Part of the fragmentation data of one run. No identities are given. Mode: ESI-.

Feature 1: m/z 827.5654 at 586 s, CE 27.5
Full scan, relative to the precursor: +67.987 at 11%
'303.2343','100' '304.2368','60' '91.9722','51' '255.2345','49' '91.9782','43' '665.8417','36' '382.9679','34' '256.2365','28' '292.8122','27' '216.7699','23' '75.1040','19'

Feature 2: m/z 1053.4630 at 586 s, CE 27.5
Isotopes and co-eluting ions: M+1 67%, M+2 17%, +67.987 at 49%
'91.9771','100' '891.1849','32' '119.8540','31' '186.9538','29' '335.8071','24'

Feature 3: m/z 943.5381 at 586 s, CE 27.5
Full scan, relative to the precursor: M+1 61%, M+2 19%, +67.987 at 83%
'91.9740','100' '318.7536','31' '507.1490','30' '644.7847','29' '534.1933','28' '65.9315','25'

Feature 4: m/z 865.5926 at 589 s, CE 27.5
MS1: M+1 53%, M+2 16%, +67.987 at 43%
'112.9871','100' '91.9736','19' '339.0585','5' '107.0274','5' '667.9846','5' '305.0799','4' '75.9160','4'

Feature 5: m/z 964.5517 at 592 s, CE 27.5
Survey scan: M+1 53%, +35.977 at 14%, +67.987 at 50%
'112.9872','100' '91.9726','35' '91.9789','16' '255.9198','10'

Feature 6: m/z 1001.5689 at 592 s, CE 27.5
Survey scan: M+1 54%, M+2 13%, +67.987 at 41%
'112.9873','100' '91.9730','46' '701.0844','14' '112.1298','12' '116.0399','12' '290.9490','11' '163.8544','11' '225.9927','10' '87.1031','10'

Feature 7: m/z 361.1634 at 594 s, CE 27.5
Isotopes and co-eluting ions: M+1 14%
'236.1064','100' '221.1552','57' '293.1757','32' '91.9731','13' '138.0190','12' '91.9780','12' '111.0750','11' '59.9098','9' '85.9604','9' '51.0264','8'

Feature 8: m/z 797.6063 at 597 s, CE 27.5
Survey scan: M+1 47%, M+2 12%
'288.2927','100' '241.2178','36' '737.5844','6' '466.2930','4' '168.0443','2'

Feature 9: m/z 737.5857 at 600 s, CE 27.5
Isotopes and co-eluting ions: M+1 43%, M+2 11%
'288.2926','100' '241.2179','34' '91.9728','10' '91.9790','6' '168.0447','6' '142.0557','4' '439.6608','4' '71.8941','3'

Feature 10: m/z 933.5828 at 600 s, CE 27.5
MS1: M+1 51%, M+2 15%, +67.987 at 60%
'112.9871','100' '91.9779','33' '407.0781','16' '92.0745','14' '213.9162','13' '88.0136','12' '247.1711','12' '136.9394','12' '93.9564','11' '230.1541','11'

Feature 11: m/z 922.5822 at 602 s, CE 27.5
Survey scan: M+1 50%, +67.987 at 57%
'112.9871','100' '91.9760','54' '773.6207','20' '91.9707','19' '699.8669','18' '113.0698','15'

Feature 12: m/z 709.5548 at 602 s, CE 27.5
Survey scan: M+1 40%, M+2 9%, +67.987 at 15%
'288.2927','100' '241.2179','34' '196.0390','3' '140.0135','3' '91.9777','3' '287.2863','2' '438.2621','2'

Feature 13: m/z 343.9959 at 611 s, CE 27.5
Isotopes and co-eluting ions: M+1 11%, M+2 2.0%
'300.0048','100' '343.9958','73' '256.0156','64' '91.9736','39' '84.9075','24' '119.9979','23' '55.9795','20'

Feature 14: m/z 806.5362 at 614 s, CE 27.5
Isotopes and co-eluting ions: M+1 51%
'329.2474','100' '91.9755','63' '279.2320','42' '285.2582','30' '359.8828','18' '621.4980','16' '613.3664','16' '301.2161','16' '129.0832','15' '442.0313','14' '156.9819','14' '72.9287','14'

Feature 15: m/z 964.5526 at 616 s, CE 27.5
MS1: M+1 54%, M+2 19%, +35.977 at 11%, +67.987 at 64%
'112.9871','100' '91.9750','29' '636.5124','7' '722.1581','7' '516.1514','6' '287.9777','5' '154.9996','5'

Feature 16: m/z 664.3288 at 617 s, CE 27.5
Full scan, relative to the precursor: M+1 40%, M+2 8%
'146.9398','100' '190.9294','87' '91.9767','29' '102.9502','15' '245.8190','12' '91.9716','10' '68.9584','8' '58.0310','8' '55.8954','7'

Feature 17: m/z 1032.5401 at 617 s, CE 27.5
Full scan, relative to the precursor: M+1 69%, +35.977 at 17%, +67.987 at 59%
'112.9872','100' '91.9738','22' '413.1161','7' '83.5938','6' '151.4857','5' '84.8352','5'

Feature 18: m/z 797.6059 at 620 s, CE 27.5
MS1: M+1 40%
'288.2924','100' '241.2177','34' '91.9781','6' '737.5799','6' '91.9722','5' '466.2903','4' '168.0450','4' '607.4412','3' '666.0226','3' '560.3125','3'

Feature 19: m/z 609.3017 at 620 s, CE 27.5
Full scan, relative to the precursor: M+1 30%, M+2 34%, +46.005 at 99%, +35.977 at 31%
'565.3133','100' '91.9732','34' '150.1384','8' '337.0532','8' '60.9891','6'

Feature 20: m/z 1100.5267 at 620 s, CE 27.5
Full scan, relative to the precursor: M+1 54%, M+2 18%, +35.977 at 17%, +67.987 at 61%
'112.9871','100' '91.9739','33' '180.9741','11' '1047.4261','10' '941.6751','9' '652.2670','8' '210.8077','8' '332.8542','7' '123.9164','7'

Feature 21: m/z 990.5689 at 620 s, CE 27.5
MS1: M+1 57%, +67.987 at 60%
'112.9873','100' '91.9744','51' '95.1073','17' '441.2045','15' '90.9218','12'

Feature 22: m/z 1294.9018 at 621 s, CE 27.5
'91.9778','100' '898.9959','45' '869.6235','40' '649.3131','39' '261.3052','38' '354.3346','36' '126.9483','36' '345.6549','35' '257.0825','32'

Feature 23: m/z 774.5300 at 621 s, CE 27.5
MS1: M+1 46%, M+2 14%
'281.2487','100' '255.2335','36' '91.9758','11' '281.2784','8' '774.5312','6' '374.8399','5' '549.9448','5' '516.0376','4' '67.0849','4' '55.0538','4'

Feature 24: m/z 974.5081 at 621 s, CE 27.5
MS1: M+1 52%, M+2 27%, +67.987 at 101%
'91.9770','100' '112.9873','98' '146.9402','36' '431.4257','26' '322.0289','25' '290.8908','25' '162.8971','25' '287.0346','24'

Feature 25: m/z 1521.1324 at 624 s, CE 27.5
'282.7769','100' '259.5517','90' '420.8855','90' '183.8386','83' '160.4154','76'

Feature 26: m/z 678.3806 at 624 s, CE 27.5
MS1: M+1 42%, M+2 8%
'160.9553','100' '204.9808','62' '91.9732','60' '204.9448','55' '91.9785','54' '160.9923','45' '461.7563','32' '235.9120','30' '224.1581','28' '209.8858','28' '461.6873','27' '154.9520','26' '92.8869','26'

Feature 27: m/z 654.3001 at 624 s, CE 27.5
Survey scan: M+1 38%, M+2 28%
'180.9012','100' '136.9115','84' '91.9777','70' '91.9715','41' '525.9171','24' '459.3314','21' '490.7558','21' '126.1563','20' '92.9209','17' '246.7874','16' '58.9017','16'

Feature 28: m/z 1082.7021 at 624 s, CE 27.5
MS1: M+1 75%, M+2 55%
'112.9871','100' '565.3116','11' '91.9724','10' '180.9736','8' '91.9783','7' '609.2969','7' '571.2473','4' '554.3010','4' '140.0456','4' '166.2120','4' '850.1588','4'

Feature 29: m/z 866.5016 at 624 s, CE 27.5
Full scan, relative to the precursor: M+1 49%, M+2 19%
'91.9725','100' '91.9785','53' '501.2162','38' '608.5101','37' '355.4195','36' '172.9550','35' '558.3038','33'

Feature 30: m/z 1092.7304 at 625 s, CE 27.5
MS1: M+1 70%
'91.9767','100' '174.9569','35' '91.9717','33' '557.5654','29' '122.9166','29' '159.8728','27' '328.2500','27' '160.0787','26' '188.8218','26' '122.0310','26'

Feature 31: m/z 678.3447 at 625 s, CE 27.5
'204.9809','100' '160.9554','94' '91.9726','81' '160.9922','80' '91.9784','58' '204.9431','44' '476.6595','42' '409.4096','42' '300.8293','38' '417.8600','37' '59.9280','35' '137.9104','35' '76.1026','28'

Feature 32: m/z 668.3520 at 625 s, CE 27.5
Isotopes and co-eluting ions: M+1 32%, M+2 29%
'91.9729','100' '194.9523','89' '607.8547','62' '399.6601','60' '350.1220','57' '422.6761','56' '469.3255','54' '284.0373','46' '90.0762','46' '70.0646','45' '72.9629','44' '72.0842','40'

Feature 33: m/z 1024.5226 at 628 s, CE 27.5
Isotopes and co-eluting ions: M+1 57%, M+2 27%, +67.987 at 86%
'146.9398','100' '91.9771','75' '102.9497','35' '190.9294','28' '186.7745','24' '444.2620','24' '217.2423','22'

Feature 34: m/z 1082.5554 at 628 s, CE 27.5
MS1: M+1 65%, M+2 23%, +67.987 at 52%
'112.9871','100' '91.9761','20' '180.9745','8' '844.5775','4' '384.4653','4' '442.8769','4' '247.8807','4' '231.7355','4' '248.9566','3' '78.9819','3' '109.1172','3'

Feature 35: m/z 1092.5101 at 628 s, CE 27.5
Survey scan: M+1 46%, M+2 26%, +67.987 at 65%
'91.9726','100' '146.9396','81' '91.9788','76' '737.6995','40' '521.2668','38' '933.8560','37' '397.7271','37' '166.9725','29' '135.0685','29'

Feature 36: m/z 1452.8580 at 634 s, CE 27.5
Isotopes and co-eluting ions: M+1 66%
'306.0820','100' '1452.8511','44' '495.0331','37' '541.9312','31' '386.7787','30' '268.9030','29'

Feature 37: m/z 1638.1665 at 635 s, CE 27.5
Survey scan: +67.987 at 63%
'281.2492','100' '327.2319','62' '283.2657','33' '1008.7527','28' '744.5561','25' '255.2342','24' '275.9525','22' '470.5515','22' '310.8542','22' '476.8098','21' '248.7563','21' '186.2463','18' '203.7737','17' '170.4750','15' '127.9192','14' '153.0162','14'

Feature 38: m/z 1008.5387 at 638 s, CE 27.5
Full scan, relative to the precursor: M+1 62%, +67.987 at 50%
'112.9871','100' '91.9773','29' '91.9710','10' '714.6348','7' '131.8582','6' '180.9751','5' '513.9637','5' '271.1496','4'

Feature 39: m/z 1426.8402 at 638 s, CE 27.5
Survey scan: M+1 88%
'306.0828','100' '1426.8337','98' '1166.0442','29' '189.9293','25' '132.9950','24' '105.0704','24' '241.0759','23'

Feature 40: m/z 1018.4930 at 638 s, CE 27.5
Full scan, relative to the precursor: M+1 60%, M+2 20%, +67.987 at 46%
'91.9727','100' '146.9400','63' '91.9791','40' '190.9297','30' '310.3001','29' '350.3213','25' '548.7914','23' '252.9382','22'

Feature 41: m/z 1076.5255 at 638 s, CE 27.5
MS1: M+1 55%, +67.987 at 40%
'112.9871','100' '91.9771','55' '180.9734','17' '872.2028','12' '413.4879','12' '511.2750','11' '435.9504','11' '527.6015','11'

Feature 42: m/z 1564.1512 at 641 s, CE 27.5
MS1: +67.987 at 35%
'281.2489','100' '744.5558','36' '255.2333','32' '480.3105','5'

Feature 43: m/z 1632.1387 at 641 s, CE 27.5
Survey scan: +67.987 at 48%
'112.9871','100' '281.2484','41' '744.5517','16' '255.2331','14' '282.2531','10' '803.6173','9' '818.6443','9' '751.4587','9' '282.0150','9' '184.9123','6' '170.4593','6' '231.0571','6' '152.5200','5' '144.3377','5' '183.0376','5' '134.4014','5' '116.8888','5'

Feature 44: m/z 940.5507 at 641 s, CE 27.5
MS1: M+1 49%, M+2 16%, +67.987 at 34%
'112.9870','100' '91.9779','16' '91.9716','7' '801.1967','3' '775.5415','3' '633.3764','3' '411.4040','3' '695.1715','3' '222.1595','2' '100.0739','2'

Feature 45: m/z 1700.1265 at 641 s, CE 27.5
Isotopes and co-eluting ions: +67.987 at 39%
'1606.8478','100' '955.9684','96' '779.4489','86' '385.0865','69' '276.4907','58' '187.7900','54' '141.3639','45' '125.7273','40'

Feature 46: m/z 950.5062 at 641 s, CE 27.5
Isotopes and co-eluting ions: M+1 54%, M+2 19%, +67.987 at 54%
'91.9734','100' '146.9401','55' '190.9292','23' '91.9797','20' '662.5738','17' '102.9499','15' '261.9346','14' '213.0270','13'

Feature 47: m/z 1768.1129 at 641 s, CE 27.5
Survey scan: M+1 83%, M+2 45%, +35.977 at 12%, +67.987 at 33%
'1109.6771','100' '180.9741','77' '588.2331','71' '381.5497','62' '145.7641','46'

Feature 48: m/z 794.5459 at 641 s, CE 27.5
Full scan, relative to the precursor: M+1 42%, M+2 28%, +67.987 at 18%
'281.2487','100' '255.2333','37' '91.9733','31' '91.9796','11' '303.2312','6' '691.7739','6' '131.9094','5' '483.5336','5'

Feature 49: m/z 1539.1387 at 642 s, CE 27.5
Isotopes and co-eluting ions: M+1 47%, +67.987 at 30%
'255.2344','100' '281.2481','60' '489.6367','33' '256.2372','31' '649.1498','28' '171.4020','27' '282.2533','27'

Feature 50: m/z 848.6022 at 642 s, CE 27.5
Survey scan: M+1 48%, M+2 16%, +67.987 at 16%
'89.0251','100' '91.9775','26' '281.2487','21' '300.0224','9' '684.8963','9' '649.7667','9' '262.8249','9' '717.3039','8' '387.8489','8' '474.2262','8' '614.0618','8' '149.0332','7' '274.3329','7'

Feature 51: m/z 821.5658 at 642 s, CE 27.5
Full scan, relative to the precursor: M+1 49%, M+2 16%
'61.9884','100' '91.9773','19' '281.2496','9' '273.1619','9' '84.0914','5' '568.4380','5' '65.9381','5'

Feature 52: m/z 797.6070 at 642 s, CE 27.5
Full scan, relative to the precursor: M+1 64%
'288.2936','100' '91.9749','51' '241.2175','35' '281.2481','32' '282.2528','22' '297.8230','14' '760.2670','14' '607.6748','14' '732.6882','14' '424.3255','13' '239.2383','13' '483.7173','12' '209.2558','11' '64.9495','10' '69.0168','9'

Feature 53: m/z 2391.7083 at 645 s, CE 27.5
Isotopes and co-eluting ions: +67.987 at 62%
'281.2495','100' '744.5543','66' '1996.6387','38' '255.2347','35' '833.8670','28' '1081.9789','26' '1064.4432','25'

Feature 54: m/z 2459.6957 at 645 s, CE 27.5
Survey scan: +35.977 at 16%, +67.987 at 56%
'1370.6591','100' '1127.5033','90' '614.3014','76' '281.2491','74' '201.8857','73' '205.4850','53'

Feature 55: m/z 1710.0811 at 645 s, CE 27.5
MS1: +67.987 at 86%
'1136.3483','100' '1361.7455','94' '839.4081','76' '517.7180','76' '402.5670','65' '359.0364','63' '300.5011','62' '281.0869','59' '274.9162','59' '308.0327','58' '154.0341','44' '148.8865','40'

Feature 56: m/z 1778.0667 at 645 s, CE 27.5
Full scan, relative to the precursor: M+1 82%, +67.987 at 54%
'1089.8866','100' '344.8687','94' '318.8655','77' '367.8683','74' '159.2332','48' '156.6560','48' '144.1557','44' '129.8615','41'

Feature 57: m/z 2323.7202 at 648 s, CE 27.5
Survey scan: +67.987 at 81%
'281.2483','100' '744.5547','52' '255.2344','24' '822.3502','11' '432.2361','10' '281.2736','9' '501.8898','9' '203.2290','8' '243.7350','7' '179.3960','7'

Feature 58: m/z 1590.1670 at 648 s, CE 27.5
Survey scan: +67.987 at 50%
'281.2487','100' '744.5549','19' '770.5724','17' '255.2338','12' '281.2169','5' '771.9386','4' '1400.1324','4' '480.3130','3' '999.6099','3' '690.8448','3' '590.3811','3' '354.9895','3' '445.1342','3' '217.3141','3' '348.4865','3' '320.7987','2' '252.0326','2'

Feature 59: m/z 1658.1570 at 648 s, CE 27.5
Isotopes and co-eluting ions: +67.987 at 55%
'281.2481','100' '1265.4333','76' '1557.5646','73' '899.7440','72' '116.1810','35' '120.0577','32'

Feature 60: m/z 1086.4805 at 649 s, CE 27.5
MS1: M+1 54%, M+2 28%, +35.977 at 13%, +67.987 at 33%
'91.9747','100' '146.9397','49' '411.3445','22' '190.9294','22' '880.5742','20' '188.9088','19' '517.8211','19' '779.4570','19' '400.2889','18' '95.0746','16'

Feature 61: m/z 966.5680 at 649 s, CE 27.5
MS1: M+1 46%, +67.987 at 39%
'112.9872','100' '91.9755','40' '276.1780','10' '343.8248','9' '643.7292','9' '321.0992','8'

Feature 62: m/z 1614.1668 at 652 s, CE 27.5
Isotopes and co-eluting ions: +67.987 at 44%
'281.2489','100' '303.2335','89' '283.2643','43' '744.5560','40' '794.5717','33' '255.2333','33' '508.3382','7' '1368.0869','7' '259.2427','6' '329.7437','6' '442.9295','5' '353.6154','5' '281.6073','5' '319.5747','5' '190.5323','4' '263.4707','4' '248.9574','3' '127.6240','3'

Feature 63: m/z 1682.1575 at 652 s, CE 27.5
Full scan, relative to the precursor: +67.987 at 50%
'1643.2745','100' '281.2480','94' '303.2353','91' '390.0667','72' '233.1639','54' '135.5549','47' '152.0956','46'

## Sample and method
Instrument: Thermo Q Exactive Orbitrap
Run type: pooled QC
This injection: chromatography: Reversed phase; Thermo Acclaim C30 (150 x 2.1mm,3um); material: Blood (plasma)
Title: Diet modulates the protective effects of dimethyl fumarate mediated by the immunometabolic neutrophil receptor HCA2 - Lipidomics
